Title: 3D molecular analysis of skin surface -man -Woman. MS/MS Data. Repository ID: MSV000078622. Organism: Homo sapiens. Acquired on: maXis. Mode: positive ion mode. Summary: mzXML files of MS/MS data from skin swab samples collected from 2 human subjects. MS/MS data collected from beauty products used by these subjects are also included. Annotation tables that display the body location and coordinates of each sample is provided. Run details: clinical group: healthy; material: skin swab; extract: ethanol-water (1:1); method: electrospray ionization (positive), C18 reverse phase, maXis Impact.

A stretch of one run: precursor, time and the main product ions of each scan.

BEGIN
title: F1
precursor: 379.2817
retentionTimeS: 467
n;m/z;rel. int. [%]
1;118.8845;23.05
2;141.0036;23.50
3;228.1998;16.13
4;275.1974;5.99
5;313.2080;4.15
6;341.1566;13.37
7;374.9445;7.37
8;379.2813;100.00
END

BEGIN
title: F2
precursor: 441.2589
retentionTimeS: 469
n;m/z;rel. int. [%]
1;77.0488;8.86
2;113.0591;9.07
3;157.1032;7.99
4;187.0937;7.99
5;211.0682;10.15
6;311.2839;8.64
7;359.2528;9.50
8;373.2311;7.78
9;423.3258;7.78
10;441.2609;100.00
END

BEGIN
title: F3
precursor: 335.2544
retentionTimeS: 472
n;m/z;rel. int. [%]
1;109.0988;7.08
2;115.1276;7.08
3;166.1739;7.08
4;168.8788;7.26
5;241.1040;8.17
6;313.7679;9.08
7;317.2679;6.71
8;333.1382;5.99
9;333.2426;14.88
10;335.2552;100.00
END

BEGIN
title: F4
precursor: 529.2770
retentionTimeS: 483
n;m/z;rel. int. [%]
1;142.9399;10.10
2;199.8911;8.63
3;354.2494;6.24
4;425.3371;7.04
5;426.3222;6.77
6;454.2397;6.90
7;479.3591;9.96
8;527.3153;6.64
9;527.6502;7.04
10;529.2775;100.00
END

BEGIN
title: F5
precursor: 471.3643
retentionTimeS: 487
n;m/z;rel. int. [%]
1;133.0846;13.10
2;155.0963;9.93
3;177.1112;9.93
4;211.1404;10.38
5;221.1353;9.93
6;237.1797;9.93
7;296.1855;11.06
8;375.3294;10.38
9;427.2825;11.29
10;471.3636;100.00
END

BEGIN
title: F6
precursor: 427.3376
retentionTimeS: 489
n;m/z;rel. int. [%]
1;95.0492;12.12
2;135.0805;11.66
3;197.1344;11.42
4;202.1344;11.89
5;281.0889;12.59
6;311.2312;11.89
7;315.2575;11.66
8;411.3722;11.42
9;425.2950;16.78
10;427.3420;100.00
END

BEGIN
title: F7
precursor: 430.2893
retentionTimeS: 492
n;m/z;rel. int. [%]
1;158.9659;5.84
2;162.1956;5.40
3;274.1582;5.73
4;303.2910;5.62
5;321.2462;6.06
6;333.6510;6.17
7;427.3461;8.59
8;428.3473;8.26
9;428.3719;9.36
10;430.2900;100.00
END

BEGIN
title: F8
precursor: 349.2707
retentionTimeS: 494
n;m/z;rel. int. [%]
1;119.0819;4.17
2;150.9357;4.68
3;152.8736;3.87
4;209.8151;5.80
5;289.9233;5.39
6;290.1911;5.09
7;292.8179;3.87
8;345.2084;3.66
9;347.2598;3.87
10;349.2705;100.00
END

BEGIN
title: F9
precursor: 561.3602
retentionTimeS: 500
n;m/z;rel. int. [%]
1;183.1857;24.25
2;233.1871;28.28
3;479.4644;25.77
4;487.1574;27.27
5;487.4123;33.33
6;529.9221;38.40
7;558.4893;32.83
8;559.4664;100.00
9;559.5101;37.39
10;559.8378;44.97
END

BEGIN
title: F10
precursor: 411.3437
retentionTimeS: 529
n;m/z;rel. int. [%]
1;80.8776;2.87
2;137.1331;2.13
3;157.1032;2.13
4;159.1856;2.17
5;218.9594;2.40
6;237.0572;2.68
7;290.9748;2.59
8;384.6799;2.27
9;409.3276;3.65
10;411.3429;100.00
END

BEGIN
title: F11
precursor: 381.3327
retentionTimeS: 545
n;m/z;rel. int. [%]
1;131.1653;6.54
2;147.9407;6.01
3;150.1153;6.54
4;156.0821;8.13
5;158.9598;7.42
6;163.1298;5.83
7;242.9310;6.36
8;326.7864;8.83
9;341.2300;8.65
10;381.3321;100.00
END

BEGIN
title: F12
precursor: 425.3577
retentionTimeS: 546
n;m/z;rel. int. [%]
1;140.9445;14.28
2;175.1119;12.95
3;218.9242;10.96
4;289.1581;20.94
5;291.9706;15.28
6;355.2053;10.96
7;385.0394;15.28
8;409.3844;12.29
9;423.1746;12.29
10;425.3602;100.00
END

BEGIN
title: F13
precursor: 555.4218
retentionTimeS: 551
n;m/z;rel. int. [%]
1;113.0927;14.64
2;184.8837;13.39
3;250.1743;12.77
4;270.2497;14.01
5;296.1884;18.38
6;301.9156;14.33
7;314.3104;13.39
8;412.3080;13.71
9;553.3745;14.95
10;555.4226;100.00
END

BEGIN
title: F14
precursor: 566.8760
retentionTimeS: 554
n;m/z;rel. int. [%]
1;158.9595;19.30
2;226.9538;18.14
3;285.2804;18.84
4;406.0969;15.11
5;430.9135;100.00
6;431.9203;16.52
7;563.8922;30.47
8;564.3516;20.47
9;564.8558;23.25
10;566.8696;46.75
END

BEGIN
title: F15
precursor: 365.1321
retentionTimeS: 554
n;m/z;rel. int. [%]
1;158.9681;6.32
2;226.9511;12.55
3;227.9682;4.27
4;230.9530;4.35
5;252.8697;4.01
6;289.9336;4.61
7;296.3263;4.01
8;323.2842;3.24
9;363.2228;4.27
10;365.1361;100.00
END

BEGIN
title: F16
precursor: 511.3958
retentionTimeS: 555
n;m/z;rel. int. [%]
1;181.1335;9.74
2;205.9439;8.63
3;226.9505;9.74
4;250.2379;8.40
5;262.8482;8.63
6;441.3392;9.95
7;453.6584;9.07
8;492.1147;8.85
9;509.8039;10.40
10;511.3942;100.00
END

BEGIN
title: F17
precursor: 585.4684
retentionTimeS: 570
n;m/z;rel. int. [%]
1;93.0938;59.97
2;210.0187;59.97
3;244.9980;75.36
4;319.2545;58.44
5;355.1961;67.69
6;439.0217;75.36
7;562.1713;73.83
8;583.4659;73.83
9;583.5604;100.00
10;583.6087;100.00
END

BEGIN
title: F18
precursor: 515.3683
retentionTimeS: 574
n;m/z;rel. int. [%]
1;142.9367;44.09
2;165.1234;18.77
3;226.9454;19.59
4;243.9397;19.59
5;351.9971;17.96
6;381.3046;17.14
7;510.7247;17.55
8;511.6697;21.23
9;512.2749;29.39
10;515.3682;100.00
END

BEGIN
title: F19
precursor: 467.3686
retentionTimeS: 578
n;m/z;rel. int. [%]
1;84.0915;2.85
2;192.7800;2.85
3;290.7647;3.38
4;345.1015;2.91
5;370.1540;2.70
6;435.1648;2.70
7;436.4071;2.80
8;464.5034;2.49
9;465.3618;3.97
10;467.3705;100.00
END

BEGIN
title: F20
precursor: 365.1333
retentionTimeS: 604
n;m/z;rel. int. [%]
1;153.0041;11.98
2;181.0854;13.54
3;195.1192;13.02
4;221.1591;12.76
5;221.1975;13.81
6;294.9299;13.54
7;313.2465;12.76
8;324.2797;13.28
9;363.2599;13.28
10;365.1364;100.00
END

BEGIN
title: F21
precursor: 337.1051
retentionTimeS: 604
n;m/z;rel. int. [%]
1;156.8862;10.88
2;203.1203;18.82
3;247.2402;13.81
4;285.2050;20.51
5;286.2782;7.53
6;293.1791;13.39
7;307.7962;14.22
8;335.1176;13.81
9;337.1056;100.00
END

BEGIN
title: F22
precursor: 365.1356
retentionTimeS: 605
n;m/z;rel. int. [%]
1;203.1061;9.28
2;211.1057;7.17
3;265.2480;7.33
4;284.9562;7.33
5;285.2788;7.33
6;290.0351;10.10
7;313.7644;7.98
8;322.2542;9.12
9;322.7545;7.98
10;365.1357;100.00
END

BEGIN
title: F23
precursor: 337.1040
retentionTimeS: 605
n;m/z;rel. int. [%]
1;117.0361;10.03
2;229.2379;9.67
3;246.1116;24.54
4;251.1297;15.61
5;276.7146;16.72
6;293.2880;11.52
7;321.3116;15.25
8;329.2048;15.25
9;335.2596;18.21
10;337.1055;100.00
END
